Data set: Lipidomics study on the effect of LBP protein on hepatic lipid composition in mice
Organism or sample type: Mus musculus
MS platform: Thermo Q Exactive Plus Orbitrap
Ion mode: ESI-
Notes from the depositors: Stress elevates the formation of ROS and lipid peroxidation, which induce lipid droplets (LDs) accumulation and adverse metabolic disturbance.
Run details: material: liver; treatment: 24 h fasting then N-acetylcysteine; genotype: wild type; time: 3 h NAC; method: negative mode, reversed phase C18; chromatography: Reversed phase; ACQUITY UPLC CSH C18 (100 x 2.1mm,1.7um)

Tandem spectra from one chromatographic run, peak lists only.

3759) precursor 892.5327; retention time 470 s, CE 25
over 30% at m/z 112.9847.
up to 10% at m/z 892.5392 / 87.0076 / 255.2328 / 228.9781 / 846.5975 / 301.2192 / 622.7373 / 144.9137 / 119.9093 / 486.7512.

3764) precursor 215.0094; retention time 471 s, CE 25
over 30% at m/z 215.0093.
up to 10% at m/z 215.0583 / 215.1274 / 215.0484 / 214.9609.

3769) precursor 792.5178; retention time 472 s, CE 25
over 30% at m/z 303.2328 / 792.5255 / 281.2486.
10 to 30% at m/z 304.2360 / 279.2326 / 280.2358 / 305.2390.
up to 10% at m/z 329.2481 / 259.2428 / 506.2950 / 301.2005 / 255.2332 / 301.2425 / 168.0062 / 504.3132 / 224.0695 / 110.9549.

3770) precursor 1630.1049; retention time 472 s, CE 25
over 30% at m/z 790.5403 / 764.5254 / 303.2327 / 301.2183.
10 to 30% at m/z 279.2337 / 255.2328.
up to 10% at m/z 504.3071 / 226.5562 / 257.2275 / 480.3103 / 824.5402 / 226.5821 / 110.9498 / 259.2430 / 704.1477 / 78.6759 / 84.9470 / 1063.7789 / 132.2222 / 175.0323 / 126.2384.

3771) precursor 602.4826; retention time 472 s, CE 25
over 30% at m/z 602.4832.
up to 10% at m/z 229.8560 / 254.8046 / 301.2367 / 408.8391 / 421.8587 / 180.0365 / 140.1266.

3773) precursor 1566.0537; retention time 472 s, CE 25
over 30% at m/z 786.5083 / 327.2328 / 279.2336.
10 to 30% at m/z 303.2319 / 283.2429.
up to 10% at m/z 287.4135 / 112.5812 / 140.8669 / 231.3471 / 93.1996 / 90.9292 / 93.4718 / 126.0071 / 131.0146 / 112.8025.

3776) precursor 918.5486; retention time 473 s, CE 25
over 30% at m/z 112.9846.
up to 10% at m/z 301.2132 / 303.2317 / 790.5422.

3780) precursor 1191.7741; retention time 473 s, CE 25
over 30% at m/z 301.2343 / 974.6067 / 277.1801 / 205.1598 / 932.5981.
10 to 30% at m/z 529.0935.

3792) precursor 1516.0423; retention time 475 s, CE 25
over 30% at m/z 303.2329 / 736.4915 / 760.4915.
10 to 30% at m/z 253.2180 / 255.2338 / 301.2445 / 301.2073 / 1270.6816 / 168.0727.
up to 10% at m/z 1017.6734 / 433.3221 / 768.8605 / 452.2782 / 109.1485.

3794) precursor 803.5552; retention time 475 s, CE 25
over 30% at m/z 743.5366 / 280.2361 / 279.2333 / 281.2395.
10 to 30% at m/z 253.2173 / 254.2204 / 282.2433 / 255.2270 / 742.5325.
up to 10% at m/z 301.2396 / 327.2321 / 741.5188 / 480.3049 / 185.8767 / 256.2353 / 110.9498 / 762.2203 / 627.9899 / 267.2334.

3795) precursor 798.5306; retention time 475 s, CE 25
over 30% at m/z 798.5346 / 281.2483 / 305.2487 / 306.2530 / 282.2526 / 738.5131.
10 to 30% at m/z 303.2342 / 255.2343 / 480.3108 / 304.2369 / 275.2021 / 780.5304.
up to 10% at m/z 283.2663 / 332.2678 / 216.1804.

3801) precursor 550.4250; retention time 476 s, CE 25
over 30% at m/z 550.4246.
up to 10% at m/z 489.3714 / 527.1199 / 503.0822 / 106.0242 / 115.0382 / 270.9660 / 140.0104 / 255.2335 / 135.1661.

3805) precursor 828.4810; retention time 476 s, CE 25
over 30% at m/z 760.4928 / 255.2327 / 281.2273 / 325.2172.
10 to 30% at m/z 768.5429 / 303.2328 / 452.2769 / 288.2925 / 301.2157.
up to 10% at m/z 279.2327 / 241.0120 / 241.2169 / 539.2650 / 377.2088 / 227.1805 / 152.9948 / 304.2343 / 391.2281 / 110.9508 / 327.2320 / 196.0379 / 144.9200.

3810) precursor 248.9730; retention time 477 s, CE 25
over 30% at m/z 248.9730.
up to 10% at m/z 249.0349 / 249.1485.

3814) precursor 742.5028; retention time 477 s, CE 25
over 30% at m/z 279.2330 / 742.5081 / 255.2325.
up to 10% at m/z 280.2385 / 281.2456 / 391.2269 / 480.2748 / 253.2189 / 462.2604 / 224.0316.

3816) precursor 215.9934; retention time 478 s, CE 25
over 30% at m/z 215.9931.
up to 10% at m/z 144.0081 / 172.0039.

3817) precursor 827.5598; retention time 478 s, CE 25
over 30% at m/z 279.2328 / 767.5418 / 280.2362.
up to 10% at m/z 505.3127 / 303.2304 / 304.2366 / 255.2326 / 766.5427 / 504.3120 / 302.2206 / 168.0422.

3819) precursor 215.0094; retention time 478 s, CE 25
over 30% at m/z 215.0094.
up to 10% at m/z 215.0582 / 215.1277 / 215.0486 / 214.9598 / 214.9473.

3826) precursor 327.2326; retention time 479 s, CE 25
over 30% at m/z 327.2291 / 283.2430.
10 to 30% at m/z 301.2042 / 301.2441 / 75.0078 / 262.2008.

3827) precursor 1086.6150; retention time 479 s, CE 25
over 30% at m/z 1086.6161 / 327.2314 / 255.2328 / 301.2091 / 906.5518 / 762.5070 / 391.2283 / 152.9949.
10 to 30% at m/z 1048.1431 / 431.4815 / 203.8792 / 165.9287 / 587.8467 / 477.9064 / 193.1631.

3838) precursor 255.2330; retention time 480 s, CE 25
over 30% at m/z 255.2326.
up to 10% at m/z 188.0704.

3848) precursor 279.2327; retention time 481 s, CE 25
over 30% at m/z 279.2329.
up to 10% at m/z 196.0296.

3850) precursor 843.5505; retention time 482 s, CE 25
over 30% at m/z 319.2274 / 110.9495 / 271.2456 / 168.0677.

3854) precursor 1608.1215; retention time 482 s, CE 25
over 30% at m/z 279.2328 / 766.5396.
up to 10% at m/z 504.3092 / 826.5556 / 85.1702.

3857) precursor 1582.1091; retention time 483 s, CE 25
over 30% at m/z 279.2328 / 766.5390 / 741.5258 / 277.2184 / 740.5261 / 767.5497 / 301.2211.
10 to 30% at m/z 280.2360 / 255.2329 / 278.2188.
up to 10% at m/z 504.3143 / 126.2358 / 352.5804 / 326.5919 / 183.9001 / 193.5241 / 333.3206 / 196.5201 / 78.6814 / 296.6161 / 93.7664 / 107.2313.

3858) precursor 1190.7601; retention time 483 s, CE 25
over 30% at m/z 221.1542 / 1190.7593 / 968.5975 / 914.5894.
10 to 30% at m/z 967.5970 / 301.2173 / 913.5826 / 222.1584 / 257.1548.
up to 10% at m/z 221.1771 / 229.1590 / 258.1573 / 631.1019 / 514.3592 / 273.1492 / 207.9332 / 263.3324 / 826.7324 / 841.3359 / 86.9620.

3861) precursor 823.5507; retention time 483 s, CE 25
over 30% at m/z 281.2486 / 331.2643 / 823.5504.
up to 10% at m/z 152.9950 / 331.2180 / 333.2817 / 541.2925.

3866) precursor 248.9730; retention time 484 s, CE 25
over 30% at m/z 248.9730.
up to 10% at m/z 249.0342 / 248.9112 / 249.1496.

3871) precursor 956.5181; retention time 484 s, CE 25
over 30% at m/z 174.9553.
10 to 30% at m/z 146.9602.
up to 10% at m/z 88.2930 / 148.0999 / 260.3415.

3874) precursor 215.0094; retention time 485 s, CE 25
over 30% at m/z 215.0094.
up to 10% at m/z 215.1280 / 215.0578 / 214.9599 / 215.0482.

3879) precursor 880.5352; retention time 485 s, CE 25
over 30% at m/z 112.9846.
10 to 30% at m/z 301.2357 / 327.2333.
up to 10% at m/z 820.5713 / 329.2530 / 414.8490.

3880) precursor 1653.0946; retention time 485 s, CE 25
over 30% at m/z 871.5348.
10 to 30% at m/z 241.0121.
up to 10% at m/z 303.2328 / 269.2489 / 567.2957 / 301.2410 / 405.2404 / 301.2056 / 96.8374 / 470.4016 / 1368.2523.

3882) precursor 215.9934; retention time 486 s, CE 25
over 30% at m/z 215.9932.
up to 10% at m/z 144.0082.

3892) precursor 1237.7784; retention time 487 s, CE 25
over 30% at m/z 915.5966 / 301.2209 / 969.6068 / 751.4413.
10 to 30% at m/z 415.2605 / 110.9462 / 454.1294 / 338.8025 / 211.0431.

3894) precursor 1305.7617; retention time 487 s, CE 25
over 30% at m/z 112.9846.
up to 10% at m/z 455.0720 / 371.9828 / 552.7864 / 817.0166 / 474.7597 / 84.0335 / 101.0162.

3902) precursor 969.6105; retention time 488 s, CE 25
over 30% at m/z 969.6111 / 751.4421 / 533.2762.
10 to 30% at m/z 205.1592.
up to 10% at m/z 95.0125 / 315.1084 / 491.2647 / 763.4433 / 709.4325 / 83.0126 / 301.2419 / 301.2018 / 277.1784 / 545.2771 / 140.0901 / 154.9748 / 144.9179.

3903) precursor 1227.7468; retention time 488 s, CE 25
over 30% at m/z 969.6118 / 915.6009 / 221.1540.
10 to 30% at m/z 301.2116 / 751.4418 / 607.3994 / 697.4324 / 205.1593 / 533.2739.
up to 10% at m/z 277.1808 / 867.6294 / 1068.4092 / 197.2342 / 1197.8842 / 798.6830 / 484.8457 / 733.6826 / 370.3526.

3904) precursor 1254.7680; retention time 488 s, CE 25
over 30% at m/z 301.2229.
10 to 30% at m/z 1211.3073 / 118.8937 / 138.0337 / 179.1514 / 179.1296.

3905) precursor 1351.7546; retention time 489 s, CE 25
over 30% at m/z 115.9197 / 158.9749.
up to 10% at m/z 100.9330 / 603.2673 / 86.9988 / 268.1472 / 243.1531 / 634.8532 / 529.2087 / 301.1242 / 136.8469.

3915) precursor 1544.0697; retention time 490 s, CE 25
over 30% at m/z 303.2329 / 762.5045 / 279.2317.
10 to 30% at m/z 476.2793 / 228.9798.
up to 10% at m/z 327.2344 / 326.0953 / 259.2436 / 436.3874 / 197.2332 / 78.6771 / 196.0376 / 1332.7782 / 98.2802 / 131.4374.

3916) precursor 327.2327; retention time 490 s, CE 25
over 30% at m/z 327.2302 / 283.2423.
10 to 30% at m/z 229.1946 / 75.0075 / 110.9464.

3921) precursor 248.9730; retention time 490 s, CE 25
over 30% at m/z 248.9730.
up to 10% at m/z 249.0344 / 248.9113.

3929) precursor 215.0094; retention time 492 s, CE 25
over 30% at m/z 215.0093.
up to 10% at m/z 214.9599 / 215.1279.

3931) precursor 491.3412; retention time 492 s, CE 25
over 30% at m/z 433.2632.
up to 10% at m/z 491.3410.

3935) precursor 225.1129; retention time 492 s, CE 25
over 30% at m/z 225.1133 / 181.1227.
10 to 30% at m/z 207.1020 / 163.1133 / 110.9428.

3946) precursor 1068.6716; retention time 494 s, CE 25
over 30% at m/z 1022.6598 / 179.0552 / 301.2286 / 698.5555.
10 to 30% at m/z 161.0447 / 221.0656 / 101.0234 / 89.0230 / 143.0349 / 113.0236.
up to 10% at m/z 263.0761.

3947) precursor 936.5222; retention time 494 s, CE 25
over 30% at m/z 112.9846.
10 to 30% at m/z 301.2385.
up to 10% at m/z 180.9724 / 301.1967 / 740.5318 / 328.2373 / 634.4642 / 146.9230 / 304.0057.

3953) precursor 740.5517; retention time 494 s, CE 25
over 30% at m/z 277.2171 / 288.2924 / 255.2328.
10 to 30% at m/z 241.2170.
up to 10% at m/z 480.3088 / 152.9953 / 168.0424 / 279.2332 / 469.2578.

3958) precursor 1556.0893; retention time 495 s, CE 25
over 30% at m/z 740.5241 / 277.2170.
10 to 30% at m/z 255.2338 / 301.2089.
up to 10% at m/z 480.3063 / 934.7962 / 87.6626 / 429.3294 / 86.3497 / 242.9375 / 117.2361 / 138.1868.

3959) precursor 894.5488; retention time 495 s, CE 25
over 30% at m/z 112.9849 / 894.5497 / 327.2339 / 762.5058.
10 to 30% at m/z 255.2339 / 834.5675 / 301.2133 / 299.2605 / 303.2338 / 88.0033.
up to 10% at m/z 554.4380 / 84.9178 / 95.0342 / 228.7539 / 358.9925.

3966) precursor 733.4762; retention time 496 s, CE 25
over 30% at m/z 327.2334 / 255.2326 / 281.2485 / 267.2330 / 283.2434 / 673.5291.
10 to 30% at m/z 241.2169 / 301.2320 / 423.2513 / 152.9948.
up to 10% at m/z 167.0112 / 335.2583 / 569.8402 / 259.2219 / 379.4233 / 249.1886 / 110.9490 / 422.0609.

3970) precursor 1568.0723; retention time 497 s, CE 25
over 30% at m/z 762.5088 / 301.2177 / 303.2323 / 281.2484.
10 to 30% at m/z 279.2322.
up to 10% at m/z 257.2264 / 478.2954 / 84.7233 / 476.2778 / 1100.1478 / 340.7672 / 231.5397 / 134.9247 / 148.3707 / 231.5179 / 110.1687 / 93.8006 / 395.1705 / 284.0316 / 220.9907.

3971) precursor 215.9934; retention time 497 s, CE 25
over 30% at m/z 215.9934.
up to 10% at m/z 144.0085 / 172.0040.

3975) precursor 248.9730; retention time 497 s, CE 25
over 30% at m/z 248.9730.
up to 10% at m/z 248.9112 / 249.0340 / 249.1492.

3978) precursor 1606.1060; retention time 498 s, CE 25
over 30% at m/z 790.5396 / 740.5234 / 277.2174 / 255.2334 / 327.2340.
10 to 30% at m/z 283.2443 / 480.3109 / 850.5565.
up to 10% at m/z 833.4150 / 294.9346 / 241.4982 / 87.8378 / 309.9221 / 234.7554 / 110.9539 / 429.4440 / 162.3342.

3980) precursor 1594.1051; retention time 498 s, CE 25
over 30% at m/z 790.5415 / 728.5227 / 279.2325 / 301.2245 / 327.2331.
10 to 30% at m/z 255.2325 / 241.2175 / 283.2412 / 329.2481 / 788.5308.
up to 10% at m/z 265.2176 / 1266.3188 / 689.6694 / 362.8669 / 242.5159 / 685.1848 / 97.0374.

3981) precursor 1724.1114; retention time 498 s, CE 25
over 30% at m/z 112.9847.
10 to 30% at m/z 790.5413.
up to 10% at m/z 301.2265 / 255.2329 / 327.2330 / 826.7369 / 91.2061 / 422.5367 / 278.9324 / 162.7055.

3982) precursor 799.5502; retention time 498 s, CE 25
over 30% at m/z 307.2643 / 281.2484 / 799.5499 / 309.2798 / 279.2330.
up to 10% at m/z 307.2239 / 152.9951 / 279.1986 / 309.2395 / 659.7517 / 301.2206 / 547.9470 / 197.2316.

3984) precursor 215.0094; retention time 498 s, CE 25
over 30% at m/z 215.0094.
up to 10% at m/z 215.0580 / 215.1287 / 215.0483.

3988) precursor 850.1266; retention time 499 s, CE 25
over 30% at m/z 790.5400 / 327.2330 / 255.2330 / 283.2432.
10 to 30% at m/z 480.3098.
up to 10% at m/z 229.1957 / 168.0426 / 224.0684 / 462.2989.
